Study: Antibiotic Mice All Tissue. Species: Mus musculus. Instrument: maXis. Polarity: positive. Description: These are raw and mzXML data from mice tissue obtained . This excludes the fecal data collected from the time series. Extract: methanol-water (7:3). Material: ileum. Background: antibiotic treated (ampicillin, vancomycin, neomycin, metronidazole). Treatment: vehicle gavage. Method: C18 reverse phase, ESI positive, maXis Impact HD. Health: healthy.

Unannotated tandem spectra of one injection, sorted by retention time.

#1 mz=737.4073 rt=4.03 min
strong (>30%): 480.2817 462.2629 439.2402 438.2394 292.2014 126.0231
medium (5-30%): 505.2931 499.2943 498.2876 481.2823 463.2718 440.2492 406.1906 367.1568 355.2667 342.2069 338.2593 337.2475 319.2396 293.1988 277.1567 274.1932 233.1489 213.1576 211.1478 208.0633 204.1017 147.0431

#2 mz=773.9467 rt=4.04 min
strong (>30%): 480.2778
medium (5-30%): 516.2987 499.2925 498.2886 482.2809 481.2813 463.2701 462.2668

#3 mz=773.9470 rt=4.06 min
strong (>30%): 480.2755
medium (5-30%): 516.2969 499.2894 498.2857 482.2772 481.2788 463.2686 462.2654 126.0220

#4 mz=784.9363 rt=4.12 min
strong (>30%): 538.2816 481.2819 480.2733 462.2668
medium (5-30%): 540.3270 539.3249 539.2790 533.3250 532.3179 516.3018 499.2958 498.2890 482.2857 480.2203 463.2745 450.2722 355.2683 337.2584 126.0256
weak (<5%): 520.2743 517.2791

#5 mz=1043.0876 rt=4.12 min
strong (>30%): 1031.5900 538.2745 481.2874 480.2749
medium (5-30%): 1034.5632 1033.5762 1032.6001 1032.5198 671.1909 540.3817 539.3220 539.2883 535.2858 533.3030 532.2950 531.2697 530.3466 526.3142 518.3005 517.2930 516.2958 500.2943 499.2784 498.2870 498.1570 482.2848 462.2630
weak (<5%): 526.3496

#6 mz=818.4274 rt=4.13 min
strong (>30%): 481.2822 480.2794
medium (5-30%): 629.3281 628.3292 516.3028 498.2882 493.2236 482.2822 464.2542 463.2731 462.2654 355.2605 337.2478 314.1444 126.0238
weak (<5%): 560.7862 499.2815

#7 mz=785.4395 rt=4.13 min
strong (>30%): 538.2805 481.2796 480.2773 462.2632
medium (5-30%): 540.2771 539.3137 539.2809 516.3004 499.2916 498.2858 482.2833 463.2696
weak (<5%): 517.2986

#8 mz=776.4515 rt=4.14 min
strong (>30%): 480.2776
medium (5-30%): 516.2985 499.2919 498.2883 482.2786 481.2808 463.2708 462.2681
weak (<5%): 126.0222

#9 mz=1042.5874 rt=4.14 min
strong (>30%): 1032.5935 1031.5878 538.2795 516.3016 498.2873 480.2745
medium (5-30%): 1035.6198 1034.5947 1033.5940 540.2953 539.2947 533.2800 532.2949 526.3246 525.2338 524.2415 517.3019 514.2742 499.2840 482.2821 481.2856 463.2639 462.2691 460.2155
weak (<5%): 540.3369 515.2963 462.2237

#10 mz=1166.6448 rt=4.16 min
strong (>30%): 652.3668 651.3623 480.2767
medium (5-30%): 1033.6034 1032.5818 1031.5792 739.4502 653.3498 651.2520 650.3943 634.3491 633.3559 633.2521 615.3453 599.3189 598.3371 597.2961 567.3071 516.2953 500.2794 498.2920 489.2955 482.2763 481.2806 480.2363 462.2639 452.2621 369.1777

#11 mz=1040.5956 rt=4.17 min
strong (>30%): 1032.5922 1031.6038 538.2831 498.2867 481.2815 480.2782
medium (5-30%): 1035.5945 1034.5961 1033.5930 540.3214 540.2709 539.2868 533.2990 532.2882 526.2506 522.2763 517.3040 516.2982 514.2969 500.3017 499.2895 496.2688 484.2854 482.2677 480.1695 478.2610 462.2674 147.1062

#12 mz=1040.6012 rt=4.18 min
strong (>30%): 1031.6018 538.2798 532.2952 516.2996 498.2890 481.2805 480.2763
medium (5-30%): 1033.5859 1032.5983 785.9040 540.3151 539.3245 539.2729 536.3281 534.3340 533.3039 522.1395 517.3010 514.2744 500.2969 499.2972 496.2726 483.2760 482.2844 462.2598
weak (<5%): 573.1516 520.2841 482.2540

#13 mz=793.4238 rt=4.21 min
strong (>30%): 481.2796 480.2799
medium (5-30%): 538.2740 514.2905 499.2972 498.2872 496.2754 482.2839 463.2603 462.2658 462.2309 436.1819 371.2181 355.2646 355.2292 343.1933 321.1637 320.1554 263.1352 213.1219 213.0865 207.0611 126.0211
weak (<5%): 517.2997 479.2733 418.1543 415.2565 189.1250

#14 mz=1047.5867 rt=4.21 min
strong (>30%): 538.2772 532.2927 480.2766
medium (5-30%): 1031.5922 539.2984 534.2901 533.2947 518.2920 516.3317 516.2864 515.2838 514.2773 500.2723 499.2800 498.2791 497.2815 496.2684 482.2759 481.2749 479.2602 478.2685 463.2749 462.2693 460.2532 337.2530 255.2061
weak (<5%): 274.1370 230.1091

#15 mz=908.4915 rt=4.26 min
strong (>30%): 651.3459 650.8484
medium (5-30%): 908.4978 906.4850 652.3517 651.8651 650.3230 573.1879 538.2775 502.1849 498.2811 496.2552 481.2631 481.2206 480.2745 478.2672 462.2655 439.2042 420.2225 393.2784 393.2477 392.2544 392.1609 352.1043 336.1109 334.0975 222.0800 220.0896

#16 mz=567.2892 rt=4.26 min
strong (>30%): 437.2538 293.1141 265.1178 235.1172 136.0750
medium (5-30%): 550.3560 485.2005 480.2908 438.2607 437.2123 419.2419 350.1366 340.1910 324.1666 306.1553 294.1203 292.1327 282.1810 266.1215 229.1562 207.1236 197.1308 193.1007 185.1098 184.0755 147.0478 126.0258 102.0520

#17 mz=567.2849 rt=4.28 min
strong (>30%): 437.2512 293.1141 265.1191 136.0765
medium (5-30%): 482.2832 438.2506 419.2454 351.1335 350.1349 340.1992 294.1197 292.1351 266.1229 235.1212 217.0875 214.1200 207.1291 207.0641 202.0832 199.1815 197.1356 187.1107 147.0481 146.0628 137.0791 130.0853 110.0747 86.0981

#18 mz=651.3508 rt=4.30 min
strong (>30%): 405.1994 387.1855 359.1931 341.1828 339.1711 303.1656 261.1585 229.1544 177.0552
medium (5-30%): 452.2454 395.2105 377.2069 369.1741 311.1752 282.1291 275.1707 265.1529 264.1212 231.0599 230.1120 215.1316 212.1289 201.1236 197.1239 167.0675 136.0738 129.0993 120.0772

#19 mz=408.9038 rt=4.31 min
strong (>30%): 177.0542
medium (5-30%): 265.1521 235.1422 147.0443 145.0293

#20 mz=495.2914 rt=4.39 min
strong (>30%): 480.2686 478.2605 462.2618 460.2461 353.2454 337.2477 335.2329 247.1403 219.1462 208.0606 126.0202 120.0785
medium (5-30%): 479.2550 355.2572 319.2440 317.2246 288.1227 233.1587 225.1547 220.1476 215.1348 213.1594 211.1460 184.0699 175.1158 173.1264 159.0945 147.1140

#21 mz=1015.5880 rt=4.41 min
strong (>30%): 516.2983 498.2903 480.2782 463.2702 462.2653
medium (5-30%): 517.3008 500.2921 499.2910 482.2820 481.2805 464.2792 337.2544
weak (<5%): 1015.5842 480.2003 478.2617

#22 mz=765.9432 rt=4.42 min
strong (>30%): 516.3024 498.2994 480.2794 463.2743 462.2684
medium (5-30%): 517.3115 500.2971 499.2926 482.2956 481.2849 464.2832 337.2511
weak (<5%): 518.3143 465.2893 319.2333

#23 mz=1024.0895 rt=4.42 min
strong (>30%): 1015.5914 516.2990 499.2863 498.2856 480.2752
medium (5-30%): 1018.6152 1018.5787 1017.5948 1016.5941 1015.4105 1013.5945 518.2832 517.3034 516.1929 501.2797 500.2891 498.1734 496.2696 482.2934 482.2645 481.2762 480.2239 480.1825 464.2672 463.2655 462.2656 462.1531
weak (<5%): 765.8736

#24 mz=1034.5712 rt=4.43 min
strong (>30%): 516.2866 498.2770 480.2666 463.2597 462.2561
medium (5-30%): 1032.5740 1031.5715 517.2900 500.2785 499.2799 482.2679 481.2702 464.2576 337.2429
weak (<5%): 518.2888

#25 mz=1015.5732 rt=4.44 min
strong (>30%): 516.2913 498.2782 480.2702 463.2613 462.2572
medium (5-30%): 517.2982 500.2808 499.2769 498.2202 482.2658 481.2712 464.2719 337.2411
weak (<5%): 499.2105

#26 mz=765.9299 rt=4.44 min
strong (>30%): 498.2746 480.2697 462.2537
medium (5-30%): 516.2765 500.2800 499.2691 482.2480 481.2632 464.2526 463.2588 337.2404
weak (<5%): 518.2833 517.3074

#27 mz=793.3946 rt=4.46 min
strong (>30%): 463.2565 462.2527
medium (5-30%): 555.2326 554.2256 538.2592 518.2120 501.1952 500.2020 498.2744 481.2648 480.2577 464.2574 354.1703 337.2411 274.1074 227.1710 217.1078 208.0641
weak (<5%): 440.2320 338.2501 213.1397 121.0468 84.0822

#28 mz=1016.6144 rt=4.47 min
strong (>30%): 498.2728 480.2669 462.2531
medium (5-30%): 517.2900 516.2897 516.2477 500.2829 499.2769 483.2652 482.2729 481.2718 464.2592 463.2565 463.2030 337.2452
weak (<5%): 468.3005

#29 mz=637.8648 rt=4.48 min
strong (>30%): 326.2407 227.1722 199.1772
medium (5-30%): 489.3036 425.3105 397.3113 327.2404 228.1758 213.1517 200.1807 199.1438 175.1152 171.1476 136.0721
weak (<5%): 588.3868 560.3771 475.2832 462.2679 376.2218 362.2066 281.2188 263.1324 86.0978

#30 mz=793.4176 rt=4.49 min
strong (>30%): 498.2860 480.2773 462.2659
medium (5-30%): 538.2834 516.2878 500.2847 499.2893 482.2750 481.2819 464.2742 463.2695 462.2103 462.1696 413.2711 337.2625
weak (<5%): 512.2913 411.7261 246.1406 211.1417 87.0936

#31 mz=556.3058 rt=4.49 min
strong (>30%): 554.2457
medium (5-30%): 554.1564 536.2079 462.2657 457.2037 443.2502 439.2497 429.2294 344.1399 340.1926 310.2044 263.1432 255.1698 249.1592 227.0990 217.1580 217.1343 215.1441 213.1643 211.1847 201.1185 199.1070 197.1200 187.0695 185.1354 184.0636 183.1500 120.0797

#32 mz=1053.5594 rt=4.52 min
strong (>30%): 538.2814 498.2829 480.2790 463.2659 462.2641
medium (5-30%): 1051.5338 1033.6285 1033.5756 1032.5793 1031.5845 1013.5796 540.2738 539.2838 520.2720 518.2914 517.2939 516.2958 500.2857 499.2927 482.2861 481.2812 465.2652 464.2613 338.2515 316.1407 316.0745 231.1405 208.0653

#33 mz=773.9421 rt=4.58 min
strong (>30%): 516.2958 498.2852 480.2750 462.2646
medium (5-30%): 517.3007 500.2887 499.2869 482.2759 481.2802 464.2638 463.2675 337.2501

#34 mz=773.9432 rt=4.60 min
strong (>30%): 498.2842 480.2739 462.2622
medium (5-30%): 517.3005 516.2933 499.2868 481.2787 464.2640 463.2633 337.2490
weak (<5%): 482.2733

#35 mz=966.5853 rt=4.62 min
strong (>30%): 840.5048 839.5032 726.4122 513.2921 462.2634 357.2473 244.1631
medium (5-30%): 841.5135 821.4995 727.4090 726.2554 708.4091 627.3447 571.3215 570.3285 516.2955 514.2918 498.2858 495.2928 481.2789 480.2782 470.3349 463.2658 450.2820 385.2453 314.2078 296.2003 245.1676

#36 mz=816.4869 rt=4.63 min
strong (>30%): 498.2837 480.2732 463.2703 462.2672
medium (5-30%): 726.4277 538.2870 518.2991 513.3084 500.2978 499.2867 481.2797 464.2729 442.2626 361.0714 357.2575 338.2470 337.2541 337.2195 326.2251 313.2264 308.2147 244.1609 187.1117 177.0503 126.0202 120.0812 86.0983
weak (<5%): 393.1428

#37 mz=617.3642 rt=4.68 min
strong (>30%): 462.2765 337.1066 318.1906 263.1322 233.1618 215.1298 207.1084 129.1054
medium (5-30%): 615.3448 480.2915 470.2386 355.1187 318.1640 283.1401 262.1606 261.1532 245.1875 242.1489 235.0883 230.1040 229.1575 227.1756 213.1266 201.1135 136.0771 136.0638 120.0803 86.0947

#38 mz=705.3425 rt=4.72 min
strong (>30%): 208.0569
medium (5-30%): 705.3397 687.3275 481.2720 480.2743 462.2604 209.0593 190.0426 187.1395 162.0506 126.0204
weak (<5%): 688.3279 498.2748 463.2708 215.0957

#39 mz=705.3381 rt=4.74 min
strong (>30%): 208.0598 190.0481 162.0548
medium (5-30%): 480.2722 463.2849 462.2626 302.1338 229.1478 215.1373 213.0866 209.0606 201.1216 191.0537 187.1424 177.0584 163.0560 136.0743 126.0238 120.0815 86.0999
weak (<5%): 606.3065 263.1184 259.1623 187.0985 186.1183 182.0509 133.1046 84.0479

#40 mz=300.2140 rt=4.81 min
strong (>30%): 142.0877 128.0717 100.0755
medium (5-30%): 189.1003 188.0937 143.0934 129.0763 128.0492 110.0720 105.0706 101.0809 93.0712 82.0677
weak (<5%): 286.1786 244.9857 237.0967 191.1457 136.0462 130.0603

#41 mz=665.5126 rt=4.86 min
strong (>30%): 279.2280
medium (5-30%): 622.0062 459.1118 298.2377 297.2411 283.2142 280.2415 280.2124 279.1620 261.2206 247.1197 232.1299 209.1521 197.1254 195.1623 192.0469 183.1426 177.0450 173.1297 165.0844 157.1255 151.1155 147.1207 141.1033 141.0084 120.0825 109.0933 86.0954

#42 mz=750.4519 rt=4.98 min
strong (>30%): 465.2842 464.2808
medium (5-30%): 483.2991 482.2971 466.2901 136.0727
weak (<5%): 522.2914 377.2822 208.0616 147.0468

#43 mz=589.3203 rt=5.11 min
strong (>30%): 220.0931
medium (5-30%): 361.1727 333.1768 315.1607 221.0963 199.1781 176.1042 110.0721
weak (<5%): 229.1509 222.1059 185.1626 120.0821 116.0698

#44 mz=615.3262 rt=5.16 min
strong (>30%): 437.1688 177.0545
medium (5-30%): 613.2202 439.1710 438.1722 199.1809 187.0664 178.0537 145.0284
weak (<5%): 463.1633 300.1531 221.1228

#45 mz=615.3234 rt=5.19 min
strong (>30%): 437.1644 177.0511
medium (5-30%): 612.2590 550.2179 441.3223 438.1401 420.1123 341.0981 301.1368 277.2077 272.1673 263.1348 240.0514 229.1158 226.1142 225.1210 221.1250 199.1811 187.0660 178.0542 175.0926 165.0895 159.0823 148.0470 145.0258 136.0774 120.0767 84.0751

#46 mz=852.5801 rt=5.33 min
strong (>30%): 379.2939 361.2816
medium (5-30%): 496.2711 383.3379 381.2963 380.2965 365.3144 362.2867 359.2390 284.1164 246.1471 229.1500 229.1157 215.1368
weak (<5%): 366.3302 363.3018 259.0965 249.1507 177.0517 136.0746 116.0701

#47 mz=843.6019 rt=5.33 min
strong (>30%): 380.2941 379.2919
medium (5-30%): 840.9024 836.3821 720.2795 666.3627 650.4078 579.3075 383.3272 377.2770 360.2214 263.1381 246.1825 229.1574 213.1650 207.0687 195.0622 173.0194
weak (<5%): 709.2700 593.4213 520.8256 411.2666 392.1733 344.1825 322.1915 300.1628 285.1905 249.1297

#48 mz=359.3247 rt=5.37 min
strong (>30%): 324.2860
medium (5-30%): 341.3112 325.2964 324.2346 306.2773 278.2796 255.1706 254.2490 189.0923 182.0981 178.1277 175.0383 163.0757 161.0941 152.1052 151.0751 150.1238 145.1024 138.0664 121.1015 119.0542 117.0772 111.0831 110.0695 107.0836 98.0616 96.0934 95.0824

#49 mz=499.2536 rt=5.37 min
strong (>30%): 305.2073 147.0430 123.0440
medium (5-30%): 371.2193 370.2122 329.2062 323.2244 313.2113 306.2103 277.2132 217.0469 191.1070 163.0757 161.0562 149.0581 148.0450 137.0592 124.0483 110.0708
weak (<5%): 381.1970 307.2213 189.0529

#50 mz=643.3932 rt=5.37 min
strong (>30%): 227.1724
medium (5-30%): 641.3947 591.8462 538.2288 352.1668 339.2177 327.2453 326.2436 324.2349 308.1739 299.1307 274.1949 263.1436 261.1195 239.0998 233.1286 228.1826 215.1405 201.1220 199.1744 188.0738 187.1100 183.1055 176.1163 175.1078 147.1013 136.0791 86.0981

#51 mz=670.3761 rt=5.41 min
strong (>30%): 494.3438 333.2403
medium (5-30%): 670.3757 496.3524 495.3461 435.2771 334.2439 235.1062 215.1377 123.0423 85.0292
weak (<5%): 234.1378
